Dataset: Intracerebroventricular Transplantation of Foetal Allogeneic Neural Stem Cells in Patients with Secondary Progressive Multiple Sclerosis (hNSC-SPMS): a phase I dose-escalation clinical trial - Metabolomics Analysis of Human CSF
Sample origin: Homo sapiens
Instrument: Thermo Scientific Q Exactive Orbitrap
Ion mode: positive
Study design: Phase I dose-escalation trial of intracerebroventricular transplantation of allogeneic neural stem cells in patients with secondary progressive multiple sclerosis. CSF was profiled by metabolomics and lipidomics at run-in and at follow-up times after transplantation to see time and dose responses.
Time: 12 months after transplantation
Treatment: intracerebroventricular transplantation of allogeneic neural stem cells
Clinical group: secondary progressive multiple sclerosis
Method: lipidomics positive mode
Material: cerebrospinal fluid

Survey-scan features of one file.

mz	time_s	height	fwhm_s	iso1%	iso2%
248.035	282	2.9e4	68	-	-
612.985	282	2.2e4	44	-	-
468.390	282	2.1e4	80	-	-
628.959	282	2.0e4	44	-	-
451.120	284	5.1e4	52	-	-
448.979	284	5.0e4	36	-	-
478.138	284	3.9e4	42	-	-
678.364	284	3.6e4	78	-	-
430.259	284	3.3e4	81	-	-
453.117	284	2.1e4	23	-	-
470.090	284	1.7e4	31	-	-
351.001	284	1.5e4	14	-	-
459.187	285	1.2e5	47	31	-
146.154	285	8.0e4	60	-	-
475.165	285	6.3e4	25	-	-
236.073	285	5.6e4	26	-	-
209.201	285	4.4e4	147	-	-
256.184	285	4.1e4	27	-	-
255.103	285	4.1e4	30	-	-
266.145	285	2.6e4	38	-	-
213.056	285	2.5e4	38	-	-
457.153	285	2.4e4	43	-	-
240.076	285	2.4e4	36	-	-
224.098	285	2.0e4	36	-	-
752.401	285	1.9e4	9	-	-
194.026	285	1.8e4	30	-	-
597.011	285	1.8e4	21	-	-
181.029	286	2.2e5	7	-	-
161.066	286	2.1e5	7	12	-
175.064	286	1.8e5	7	-	-
319.055	286	1.7e5	5	-	-
159.033	286	1.7e5	5	-	-
301.045	286	1.7e5	5	-	-
185.082	286	1.6e5	7	-	-
140.002	286	1.6e5	5	-	-
303.078	286	1.6e5	5	27	29
218.070	286	1.5e5	35	-	-
326.094	286	1.5e5	5	-	-
235.122	286	1.4e5	7	-	-
237.138	286	1.4e5	7	-	-
218.107	286	1.3e5	7	-	-
342.071	286	1.3e5	5	-	-
177.080	286	1.2e5	5	-	-
241.086	286	1.2e5	7	-	-
237.101	286	9.8e4	8	-	-
217.111	286	9.3e4	5	-	-
143.055	286	8.4e4	7	-	-
260.154	286	8.0e4	7	-	-
158.049	286	8.0e4	7	-	-
176.983	286	7.8e4	7	-	-
201.097	286	7.2e4	5	-	-
249.254	286	7.1e4	7	-	-
319.018	286	6.8e4	5	-	-
216.091	286	6.7e4	5	-	-
277.169	286	6.4e4	7	-	-
179.077	286	6.2e4	8	-	-
321.080	286	6.1e4	5	-	-
279.185	286	5.7e4	5	-	-
303.114	286	5.5e4	8	-	-
142.035	286	5.5e4	8	-	-
179.048	286	5.4e4	8	-	-
279.112	286	5.1e4	5	-	-
323.077	286	5.0e4	8	-	-
285.067	286	5.0e4	4	-	-
239.126	286	4.9e4	38	-	-
195.054	286	4.8e4	7	-	-
235.238	286	4.7e4	7	-	-
241.123	286	4.6e4	7	-	-
261.155	286	4.4e4	8	-	-
238.061	286	4.3e4	7	-	-
247.114	286	4.1e4	30	-	-
201.109	286	4.0e4	5	-	-
258.138	286	4.0e4	5	-	-
496.340	286	3.9e4	5	-	-
328.091	286	3.5e4	4	-	-
230.248	286	3.3e4	121	-	-
217.075	286	3.1e4	9	-	-
222.065	286	2.4e4	9	-	-
205.067	286	2.4e4	40	-	-
284.331	286	2.3e4	5	-	-
368.425	286	2.3e4	5	-	-
197.079	286	1.9e4	33	-	-
159.019	288	2.6e5	5	-	-
139.988	288	2.6e5	7	-	-
200.997	288	2.4e5	7	-	-
178.050	288	1.8e5	5	-	-
165.051	288	1.7e5	7	-	-
158.012	288	1.3e5	7	-	-
141.984	288	1.3e5	7	-	-
220.028	288	1.3e5	5	-	-
161.014	288	1.1e5	7	-	-
241.036	288	1.0e5	5	-	-
175.985	288	1.0e5	7	-	-
155.996	288	9.5e4	5	-	-
181.015	288	8.9e4	7	-	-
140.986	288	8.2e4	7	-	-
197.022	288	8.1e4	5	-	-
180.045	288	7.8e4	7	-	-
157.975	288	7.3e4	5	-	-
160.017	288	7.0e4	8	-	-
